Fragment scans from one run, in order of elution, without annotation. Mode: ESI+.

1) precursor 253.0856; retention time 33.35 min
239.915, 16; 229.920, 59; 196.167, 8; 195.033, 33; 192.999, 9; 168.982, 81; 150.954, 20; 132.961, 28; 126.936, 13; 123.116, 9; 116.967, 77; 109.100, 13; 108.925, 100; 95.084, 17

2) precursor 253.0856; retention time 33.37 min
235.193, 100; 225.181, 7; 217.212, 23; 210.984, 75; 194.971, 85; 193.924, 5; 193.079, 36; 177.090, 15; 174.914, 13; 169.058, 12; 151.070, 10; 141.177, 8; 97.109, 5; 59.070, 17

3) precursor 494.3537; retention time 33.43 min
494.353, 20; 476.343, 20; 420.318, 12; 340.353, 43; 322.343, 100; 155.008, 5; 142.025, 1

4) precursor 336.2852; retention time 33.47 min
319.257, 100; 318.293, 13; 301.343, 13; 300.198, 6; 287.306, 26; 278.243, 4; 276.108, 5; 269.296, 15; 250.878, 4; 235.216, 8; 207.148, 4; 181.165, 4; 163.125, 3; 161.152, 3

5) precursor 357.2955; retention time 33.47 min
339.009, 2; 326.849, 21; 317.856, 4; 316.854, 100; 298.841, 5; 287.002, 5; 279.955, 2; 276.813, 2; 268.966, 2; 267.964, 34; 227.922, 14; 209.911, 2; 128.951, 2; 115.037, 25

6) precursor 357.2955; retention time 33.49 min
340.289, 11; 339.179, 38; 321.256, 7; 301.336, 3; 299.121, 12; 281.210, 4; 269.195, 5; 265.250, 9; 245.185, 100; 241.259, 5; 227.171, 19; 133.041, 15; 115.013, 43; 111.043, 3

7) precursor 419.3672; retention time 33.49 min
167.089, 28; 149.079, 83; 149.021, 42; 133.084, 55; 131.068, 100; 119.083, 6; 119.069, 21; 117.068, 8; 115.074, 35; 109.100, 10; 105.053, 10; 101.058, 33; 97.100, 16; 93.053, 32

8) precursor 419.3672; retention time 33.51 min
402.236, 7; 401.353, 100; 383.436, 10; 345.390, 14; 327.278, 61; 309.330, 33; 293.108, 14; 275.048, 26; 253.232, 9; 167.053, 42; 148.998, 56; 133.071, 10; 131.069, 24; 127.087, 12

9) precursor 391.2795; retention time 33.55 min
373.252, 1; 279.125, 100; 278.207, 3; 261.023, 33; 233.127, 2; 166.978, 18; 148.954, 81; 113.094, 26

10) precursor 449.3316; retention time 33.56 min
438.303, 16; 432.248, 29; 431.337, 100; 417.157, 15; 413.403, 22; 407.256, 12; 393.244, 14; 391.197, 14; 389.214, 34; 347.387, 9; 337.264, 10; 334.886, 9; 275.103, 9; 243.091, 20

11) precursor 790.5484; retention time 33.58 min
773.483, 8; 772.704, 14; 746.445, 3; 731.592, 6; 705.036, 3; 703.559, 4; 692.784, 5; 690.584, 3; 667.738, 2; 649.565, 6; 648.583, 3; 605.574, 100; 591.489, 9; 184.127, 7

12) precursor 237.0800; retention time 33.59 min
237.080, 3; 227.922, 1; 195.033, 82; 152.987, 3; 134.977, 11; 118.982, 1; 116.966, 100

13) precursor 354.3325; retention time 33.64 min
349.029, 5; 337.317, 87; 336.340, 72; 322.208, 6; 319.268, 6; 309.970, 40; 295.243, 20; 294.213, 14; 267.124, 10; 211.079, 11; 175.150, 100; 164.109, 7; 103.065, 96; 88.034, 23

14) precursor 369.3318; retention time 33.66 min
327.073, 100; 324.321, 72; 215.177, 3; 193.017, 4; 175.146, 2; 163.147, 2; 161.130, 5; 149.131, 2; 147.115, 7; 135.115, 4; 109.100, 6; 106.085, 3; 102.090, 3; 95.085, 4

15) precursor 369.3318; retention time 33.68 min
352.152, 18; 351.153, 100; 339.330, 53; 327.052, 58; 324.353, 49; 313.111, 13; 311.030, 12; 309.051, 24; 285.162, 66; 281.137, 9; 267.268, 88; 243.226, 10; 147.062, 8; 85.001, 96

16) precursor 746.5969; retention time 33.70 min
729.482, 22; 728.432, 39; 673.291, 4; 661.256, 3; 634.329, 3; 605.654, 18; 561.715, 4; 560.480, 4; 547.423, 6; 408.356, 3; 339.304, 4; 220.150, 6; 219.147, 16; 183.981, 100

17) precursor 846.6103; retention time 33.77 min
829.825, 6; 828.737, 71; 824.351, 4; 804.647, 4; 788.569, 4; 787.620, 22; 759.577, 5; 744.713, 6; 699.590, 4; 661.690, 100; 564.221, 4; 513.488, 4; 508.435, 4; 184.122, 6

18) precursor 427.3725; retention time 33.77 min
385.290, 5; 353.182, 3; 317.958, 2; 314.175, 2; 307.754, 2; 269.207, 3; 208.206, 2; 147.063, 7; 129.053, 53; 111.043, 100; 109.100, 2; 106.894, 3; 101.058, 51; 95.960, 2

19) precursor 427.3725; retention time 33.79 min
410.225, 4; 409.313, 6; 384.113, 2; 369.243, 1; 367.194, 5; 315.196, 1; 309.285, 1; 287.117, 27; 269.129, 100; 251.301, 1; 185.068, 1; 141.096, 2; 128.968, 12; 111.013, 4

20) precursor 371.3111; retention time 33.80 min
353.039, 4; 329.003, 10; 325.325, 2; 310.992, 9; 268.946, 7; 195.033, 100; 192.895, 2; 159.013, 2; 147.063, 4; 129.053, 16; 118.982, 2; 116.966, 14; 111.043, 15; 101.058, 6

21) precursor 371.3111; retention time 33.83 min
355.189, 6; 354.276, 2; 353.145, 4; 328.938, 10; 311.021, 2; 295.009, 1; 259.168, 100; 241.090, 30; 195.015, 2; 147.014, 21; 129.007, 23; 111.075, 4

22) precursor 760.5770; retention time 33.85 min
743.661, 56; 742.584, 64; 725.363, 3; 724.524, 10; 704.429, 4; 701.486, 3; 676.085, 3; 619.613, 4; 617.484, 30; 575.540, 9; 505.205, 4; 482.404, 3; 281.147, 4; 184.010, 100

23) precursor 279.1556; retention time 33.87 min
262.087, 8; 261.177, 33; 243.210, 8; 237.092, 3; 233.120, 8; 221.215, 11; 219.143, 7; 205.191, 100; 181.173, 3; 167.794, 3; 166.946, 20; 149.001, 39; 136.118, 4; 95.057, 3

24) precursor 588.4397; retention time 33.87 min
529.346, 1; 323.094, 1; 313.233, 100; 201.109, 23; 183.098, 1; 171.135, 3; 157.120, 2; 147.063, 2; 129.053, 14; 115.074, 2; 111.043, 17; 104.106, 1; 101.058, 10

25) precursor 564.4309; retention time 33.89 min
564.430, 19; 184.070, 23; 152.105, 1; 133.084, 1; 124.998, 5; 104.106, 100

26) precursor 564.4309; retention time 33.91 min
548.500, 4; 547.377, 100; 546.487, 32; 532.381, 3; 529.590, 5; 508.246, 4; 505.394, 8; 504.449, 7; 503.299, 6; 477.360, 10; 364.417, 4; 281.165, 3; 252.232, 3; 184.039, 5

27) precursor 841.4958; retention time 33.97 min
734.556, 3; 715.516, 3; 690.646, 3; 548.712, 3; 438.488, 3; 420.157, 4; 400.758, 3; 242.805, 3; 218.798, 3; 207.995, 21; 185.074, 10; 184.071, 100; 175.926, 3; 106.893, 3

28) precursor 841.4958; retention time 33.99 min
824.490, 20; 823.635, 100; 783.526, 30; 782.679, 68; 756.649, 51; 754.704, 24; 753.583, 23; 743.639, 26; 740.638, 25; 717.625, 23; 705.598, 24; 656.744, 62; 581.571, 92; 184.056, 25

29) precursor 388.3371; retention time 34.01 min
371.179, 100; 370.271, 29; 343.247, 7; 340.182, 3; 330.032, 6; 328.974, 4; 328.114, 5; 312.041, 3; 302.969, 5; 296.275, 7; 290.069, 4; 242.181, 3; 205.208, 3; 163.091, 3

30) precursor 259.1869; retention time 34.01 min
256.801, 54; 217.015, 73; 169.971, 97; 161.033, 77; 156.957, 87; 135.114, 63; 129.051, 68; 114.912, 100; 97.066, 61

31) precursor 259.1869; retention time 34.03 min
242.193, 11; 241.156, 100; 227.112, 13; 217.100, 9; 215.193, 5; 203.083, 9; 201.110, 6; 199.056, 8; 189.182, 5; 185.186, 8; 159.032, 6; 149.071, 5; 147.023, 35; 129.043, 25

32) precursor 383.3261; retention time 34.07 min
366.212, 8; 365.281, 100; 355.299, 5; 347.191, 6; 341.172, 4; 327.139, 5; 325.241, 12; 323.237, 14; 309.198, 7; 295.156, 5; 281.306, 4; 267.309, 10; 257.186, 5; 175.152, 6

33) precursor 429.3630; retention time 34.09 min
389.691, 2; 371.952, 5; 370.957, 10; 361.958, 4; 359.783, 1; 359.023, 9; 341.013, 7; 318.917, 13; 234.211, 1; 208.950, 55; 170.083, 2; 149.042, 3; 147.144, 1; 98.983, 100

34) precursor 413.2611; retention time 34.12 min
396.336, 8; 395.305, 33; 371.243, 12; 355.122, 6; 329.273, 8; 313.162, 8; 302.090, 10; 301.091, 100; 287.150, 7; 273.246, 47; 269.194, 52; 255.183, 30; 137.060, 5; 129.028, 6

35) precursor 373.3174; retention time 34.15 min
355.261, 33; 313.074, 14; 261.147, 100; 260.196, 81; 259.141, 25; 243.129, 29; 242.225, 22; 241.226, 18; 149.093, 12; 148.054, 15; 146.994, 15; 131.108, 13; 130.041, 18; 129.019, 31

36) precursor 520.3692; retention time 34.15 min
520.367, 24; 502.358, 24; 446.333, 14; 431.042, 1; 366.368, 47; 348.358, 100; 225.081, 1; 198.049, 1; 184.071, 3; 155.008, 5; 142.024, 1; 133.084, 3; 98.983, 1

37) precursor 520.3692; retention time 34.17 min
503.311, 12; 502.349, 100; 477.387, 4; 462.070, 1; 446.323, 1; 367.417, 1; 366.351, 35; 348.389, 4; 173.013, 1

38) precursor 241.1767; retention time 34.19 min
224.134, 4; 223.239, 100; 211.202, 3; 205.163, 13; 195.236, 4; 191.194, 3; 185.128, 4; 183.086, 9; 181.060, 12; 169.124, 5; 141.072, 6; 123.048, 5; 111.112, 8; 97.983, 4

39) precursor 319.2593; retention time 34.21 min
302.094, 7; 301.215, 25; 287.183, 100; 269.200, 41; 249.182, 19; 245.211, 19; 235.073, 29; 221.181, 17; 209.015, 20; 207.225, 10; 203.132, 13; 191.232, 13; 189.227, 6; 177.188, 12

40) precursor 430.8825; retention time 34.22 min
413.072, 1; 412.372, 2; 372.955, 2; 320.915, 9; 318.918, 4; 311.290, 6; 298.278, 7; 297.274, 42; 210.947, 21; 208.950, 47; 175.149, 2; 174.146, 30; 156.136, 3; 98.983, 100

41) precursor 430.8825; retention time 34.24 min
421.895, 2; 413.248, 4; 412.433, 4; 403.933, 3; 372.838, 2; 320.901, 100; 319.941, 2; 318.914, 52; 311.292, 9; 298.272, 9; 297.273, 44; 211.018, 5; 208.877, 8; 174.162, 10

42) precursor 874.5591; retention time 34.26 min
857.825, 7; 856.588, 32; 815.645, 17; 789.165, 5; 787.649, 16; 787.027, 7; 743.567, 5; 689.756, 100; 688.745, 6; 592.414, 5; 590.150, 6; 556.523, 4; 510.452, 7; 373.086, 5

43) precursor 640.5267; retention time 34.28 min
584.248, 4; 528.192, 3; 442.060, 2; 371.222, 3; 283.258, 3; 221.136, 4; 177.109, 26; 159.078, 5; 133.084, 100; 131.068, 2; 125.130, 2; 117.089, 11; 111.115, 7; 97.100, 8

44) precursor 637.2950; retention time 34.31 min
637.290, 6; 581.234, 100; 525.172, 87; 469.111, 23; 427.279, 2; 413.047, 2; 393.081, 65; 337.019, 58; 295.105, 5; 266.986, 4; 239.043, 8; 189.160, 3; 184.071, 10; 147.115, 12

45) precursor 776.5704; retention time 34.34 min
758.620, 100; 732.049, 11; 718.046, 11; 715.698, 11; 691.711, 11; 679.604, 8; 677.049, 8; 658.432, 8; 636.548, 21; 591.560, 93; 549.376, 9; 547.296, 14; 184.831, 8; 184.043, 42

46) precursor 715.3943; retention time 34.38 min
715.394, 61; 659.331, 78; 603.270, 100; 547.208, 17; 491.145, 1; 184.070, 2

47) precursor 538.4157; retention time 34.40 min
538.416, 43; 477.265, 2; 417.029, 1; 301.055, 2; 299.056, 1; 283.045, 1; 281.048, 1; 184.071, 18; 167.978, 2; 149.043, 2; 124.998, 3; 104.106, 100

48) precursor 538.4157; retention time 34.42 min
522.291, 8; 521.264, 100; 520.346, 27; 519.308, 4; 505.120, 29; 495.165, 4; 480.313, 4; 479.384, 8; 478.338, 7; 477.333, 17; 283.125, 12; 281.998, 5; 281.058, 5; 270.141, 4

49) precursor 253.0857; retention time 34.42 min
239.916, 13; 235.201, 10; 229.920, 55; 211.027, 13; 195.033, 32; 193.000, 15; 168.982, 100; 150.954, 14; 132.962, 18; 126.936, 12; 116.966, 31; 109.100, 9; 108.925, 43; 95.084, 10

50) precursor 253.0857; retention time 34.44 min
235.107, 85; 217.153, 17; 210.913, 60; 207.229, 5; 195.963, 3; 194.972, 100; 193.049, 39; 176.999, 6; 174.974, 7; 168.984, 7; 151.175, 6; 139.078, 4; 123.055, 4; 121.095, 4

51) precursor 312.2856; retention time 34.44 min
271.163, 16; 253.887, 100; 253.190, 24; 235.070, 13; 213.843, 15; 202.024, 12; 135.114, 14; 128.952, 18; 121.099, 15; 116.021, 13; 109.100, 21; 95.085, 17

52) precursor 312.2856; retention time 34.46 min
303.196, 7; 295.274, 100; 294.258, 39; 284.299, 4; 277.185, 4; 276.256, 14; 263.194, 24; 254.139, 11; 253.127, 7; 252.151, 16; 245.224, 8; 239.133, 6; 234.258, 4; 183.117, 5

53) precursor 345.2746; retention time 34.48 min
313.233, 100; 295.223, 23; 285.267, 21; 275.168, 12; 263.146, 20; 249.166, 16; 235.104, 13; 229.109, 12; 223.096, 12; 217.194, 20; 209.110, 11; 203.152, 31; 189.093, 17; 175.123, 16

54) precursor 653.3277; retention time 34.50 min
653.327, 58; 447.163, 100; 417.153, 22; 401.203, 17; 391.102, 50; 383.193, 36; 361.092, 13; 353.183, 61; 323.172, 22; 245.090, 40; 241.059, 14; 189.028, 14; 147.019, 11; 117.008, 46

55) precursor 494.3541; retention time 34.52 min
494.353, 20; 476.343, 20; 420.318, 13; 340.353, 42; 322.342, 100; 184.071, 2; 155.008, 5; 142.024, 1

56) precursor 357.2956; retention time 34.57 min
326.849, 19; 317.856, 4; 316.854, 100; 298.844, 3; 287.004, 6; 279.954, 3; 276.812, 4; 267.964, 26; 265.941, 3; 237.918, 3; 227.922, 17; 209.909, 2; 128.952, 2; 115.037, 29

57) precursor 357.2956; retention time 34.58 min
340.140, 16; 339.184, 30; 329.244, 4; 321.287, 4; 312.966, 3; 301.043, 4; 268.947, 3; 265.251, 5; 245.130, 100; 240.205, 3; 227.183, 11; 133.027, 19; 114.988, 28; 107.078, 3

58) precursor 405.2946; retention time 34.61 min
365.895, 11; 300.771, 4; 286.987, 4; 229.920, 8; 194.074, 4; 186.971, 4; 164.918, 5; 163.143, 4; 149.021, 100; 146.121, 4; 144.047, 3; 109.099, 4

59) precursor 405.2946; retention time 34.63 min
388.230, 33; 387.203, 54; 347.129, 13; 345.044, 26; 293.147, 33; 279.036, 72; 275.141, 100; 265.036, 30; 261.101, 96; 247.098, 12; 148.941, 14; 127.047, 87; 113.046, 75; 85.114, 20

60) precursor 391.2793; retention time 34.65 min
373.260, 2; 279.088, 100; 275.210, 1; 261.025, 27; 259.732, 1; 251.015, 1; 166.990, 16; 148.947, 89; 113.066, 29

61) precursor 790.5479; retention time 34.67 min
774.444, 3; 773.667, 4; 772.650, 16; 747.586, 3; 731.461, 13; 705.675, 3; 703.594, 3; 605.568, 100; 591.536, 5; 522.393, 4; 508.550, 3; 502.262, 2; 475.130, 2; 184.035, 5

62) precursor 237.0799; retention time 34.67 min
237.080, 3; 227.922, 1; 195.033, 79; 152.987, 3; 134.977, 11; 118.982, 1; 116.966, 100

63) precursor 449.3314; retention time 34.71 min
433.109, 11; 432.380, 25; 431.353, 100; 407.278, 27; 391.205, 27; 389.452, 10; 388.842, 12; 387.680, 18; 379.891, 12; 373.188, 12; 337.053, 13; 319.291, 11; 309.192, 11; 199.074, 11

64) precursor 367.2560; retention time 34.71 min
255.208, 46; 213.161, 36; 173.129, 35; 161.130, 42; 159.114, 100; 149.130, 37; 145.099, 43; 137.131, 27; 135.115, 34; 133.099, 49; 123.115, 66; 109.100, 81; 97.100, 42; 95.084, 88

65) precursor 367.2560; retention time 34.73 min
350.095, 8; 349.307, 42; 340.062, 41; 339.353, 4; 331.261, 7; 308.951, 100; 307.058, 8; 293.192, 4; 271.236, 4; 255.196, 3; 241.253, 6; 233.163, 5; 193.114, 3; 175.135, 5

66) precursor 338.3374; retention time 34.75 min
329.714, 13; 321.168, 65; 320.242, 38; 303.330, 25; 302.237, 7; 296.148, 7; 293.164, 15; 280.060, 9; 278.171, 10; 267.104, 7; 256.194, 100; 240.294, 13; 234.243, 8; 182.118, 8

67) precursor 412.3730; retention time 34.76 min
412.373, 100; 356.311, 1; 312.286, 26; 301.137, 2; 272.255, 7; 255.228, 3; 184.167, 1; 123.115, 1

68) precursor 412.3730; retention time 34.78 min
404.128, 2; 395.230, 6; 394.332, 4; 356.293, 7; 352.137, 2; 326.949, 1; 312.227, 100; 301.081, 7; 272.205, 19; 255.162, 15; 184.127, 1

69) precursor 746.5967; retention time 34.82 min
729.557, 17; 728.569, 23; 703.715, 2; 702.649, 4; 687.588, 3; 686.441, 3; 685.536, 2; 661.210, 3; 605.591, 14; 561.610, 4; 547.501, 6; 339.319, 2; 184.999, 2; 184.026, 100

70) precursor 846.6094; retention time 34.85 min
836.219, 5; 829.649, 10; 828.670, 77; 826.557, 4; 810.680, 20; 787.624, 20; 759.570, 5; 705.668, 6; 697.469, 4; 662.309, 4; 661.643, 100; 660.566, 5; 605.336, 5; 420.024, 5

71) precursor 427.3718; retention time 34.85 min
407.224, 2; 385.289, 2; 315.150, 5; 301.135, 6; 269.207, 6; 263.872, 2; 171.002, 3; 154.860, 2; 147.063, 7; 129.053, 60; 111.043, 100; 106.890, 2; 101.058, 52; 93.011, 2

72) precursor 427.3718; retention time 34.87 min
410.176, 2; 409.242, 7; 383.252, 1; 381.264, 1; 367.315, 2; 287.145, 26; 269.115, 100; 251.053, 1; 141.067, 2; 129.018, 12; 111.001, 3

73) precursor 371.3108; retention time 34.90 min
353.040, 4; 329.003, 10; 325.325, 4; 310.992, 8; 268.946, 7; 195.033, 100; 192.895, 2; 159.013, 2; 147.063, 3; 129.053, 10; 118.982, 2; 116.966, 12; 111.043, 10; 101.058, 4

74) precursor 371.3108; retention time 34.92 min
355.091, 12; 354.219, 3; 353.136, 8; 343.378, 2; 329.001, 15; 311.109, 3; 295.052, 2; 268.317, 2; 259.148, 100; 241.109, 33; 195.026, 4; 147.002, 21; 128.983, 22; 111.032, 3

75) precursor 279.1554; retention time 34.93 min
261.218, 20; 255.912, 10; 243.209, 11; 223.166, 9; 149.130, 10; 149.021, 100; 121.099, 11; 109.100, 18; 95.084, 16

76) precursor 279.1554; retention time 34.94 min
262.032, 4; 261.179, 39; 251.189, 3; 247.287, 2; 243.250, 4; 235.067, 3; 233.140, 4; 219.175, 3; 207.127, 2; 205.018, 100; 167.046, 22; 149.056, 24; 137.123, 4; 95.126, 3

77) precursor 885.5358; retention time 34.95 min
798.497, 6; 702.529, 9; 625.512, 12; 341.300, 22; 341.243, 20; 286.986, 7; 285.216, 13; 283.014, 12; 267.209, 5; 257.224, 5; 228.201, 33; 227.197, 95; 185.075, 10; 184.071, 100

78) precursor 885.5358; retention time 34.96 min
868.503, 3; 867.680, 7; 829.608, 4; 826.606, 7; 825.431, 7; 822.045, 2; 800.081, 4; 798.612, 6; 749.760, 4; 625.509, 100; 565.398, 2; 341.319, 9; 228.136, 5; 227.189, 11

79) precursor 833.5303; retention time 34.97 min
746.474, 14; 592.257, 21; 546.250, 6; 498.216, 23; 486.216, 24; 440.211, 3; 397.201, 3; 380.175, 11; 219.171, 68; 213.088, 16; 185.075, 6; 184.070, 33; 163.109, 100; 107.048, 64

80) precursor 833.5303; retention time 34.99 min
833.539, 10; 815.796, 7; 773.388, 2; 746.555, 9; 704.962, 3; 704.238, 42; 649.892, 3; 648.981, 4; 648.196, 100; 615.472, 5; 592.269, 93; 397.180, 3; 355.012, 3; 219.049, 2

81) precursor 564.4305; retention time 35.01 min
548.326, 9; 547.319, 100; 546.453, 34; 529.219, 5; 522.585, 4; 521.192, 9; 520.163, 5; 506.295, 8; 505.322, 10; 504.455, 11; 503.408, 7; 479.118, 7; 477.338, 8; 371.057, 9

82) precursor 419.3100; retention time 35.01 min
359.991, 6; 327.330, 7; 294.973, 11; 253.133, 6; 223.894, 7; 201.186, 7; 167.995, 6; 149.021, 100; 128.952, 8; 117.068, 22; 113.038, 6; 100.055, 5

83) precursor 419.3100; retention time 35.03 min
402.268, 17; 401.256, 32; 383.279, 6; 375.281, 5; 361.247, 7; 359.146, 9; 346.957, 5; 335.061, 6; 297.207, 9; 293.123, 46; 275.140, 100; 265.326, 7; 149.030, 14; 127.037, 49

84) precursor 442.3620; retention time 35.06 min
425.397, 100; 424.370, 81; 406.151, 22; 396.265, 12; 369.394, 79; 357.027, 11; 313.054, 83; 299.186, 9; 298.373, 9; 284.233, 22; 269.229, 13; 257.014, 9; 219.233, 25; 164.173, 11

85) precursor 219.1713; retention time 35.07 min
203.157, 3; 202.150, 13; 201.178, 60; 179.815, 3; 178.033, 14; 163.155, 100; 158.952, 9; 150.092, 3; 149.168, 7; 145.140, 45; 135.074, 3; 123.036, 4; 107.110, 4; 96.105, 2

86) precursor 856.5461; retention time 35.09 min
839.526, 9; 838.537, 25; 800.594, 7; 799.676, 16; 797.595, 19; 786.378, 8; 771.731, 25; 771.024, 9; 769.573, 100; 671.651, 12; 638.310, 16; 636.488, 7; 572.222, 10; 184.065, 19

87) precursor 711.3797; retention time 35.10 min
653.325, 11; 631.101, 7; 597.267, 11; 483.166, 6; 434.663, 6; 417.683, 6; 287.769, 7; 283.107, 10; 186.075, 14; 185.074, 17; 184.070, 100; 168.951, 7; 131.841, 6; 111.115, 7

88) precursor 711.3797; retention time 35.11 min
694.582, 7; 693.605, 16; 692.967, 12; 668.502, 6; 667.740, 6; 666.704, 6; 654.069, 7; 653.284, 100; 651.613, 7; 633.985, 5; 614.764, 8; 613.634, 7; 505.395, 5; 184.085, 12

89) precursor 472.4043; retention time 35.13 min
463.527, 50; 457.034, 11; 455.381, 64; 454.399, 100; 437.286, 45; 432.295, 13; 427.429, 18; 412.895, 13; 412.199, 12; 408.999, 14; 387.074, 51; 367.074, 15; 284.976, 13; 184.942, 15

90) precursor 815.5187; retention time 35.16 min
798.600, 16; 797.478, 100; 779.493, 12; 756.006, 26; 730.335, 11; 728.399, 12; 717.757, 10; 556.357, 11; 505.256, 27; 497.356, 13; 481.297, 10; 477.366, 17; 219.237, 14; 184.043, 34

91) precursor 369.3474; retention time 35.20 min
369.350, 100; 327.074, 12; 324.322, 35; 259.239, 7; 243.207, 7; 215.176, 5; 203.176, 5; 189.161, 6; 175.146, 7; 161.130, 15; 149.131, 6; 147.115, 15; 135.115, 13; 109.100, 8

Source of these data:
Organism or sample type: Homo sapiens
Instrument: LTQ Orbitrap Velos
Sample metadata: extract: MPLEx chloroform/methanol, organic phase (lipids); time: 7 h; method: lipidomics LC-MS/MS, positive mode, C18 column, LTQ Orbitrap Velos; strain: Calu-3; treatment: pandemic H1N1 influenza virus (Cal04); material: cultured lung cells, lipid extract
Title: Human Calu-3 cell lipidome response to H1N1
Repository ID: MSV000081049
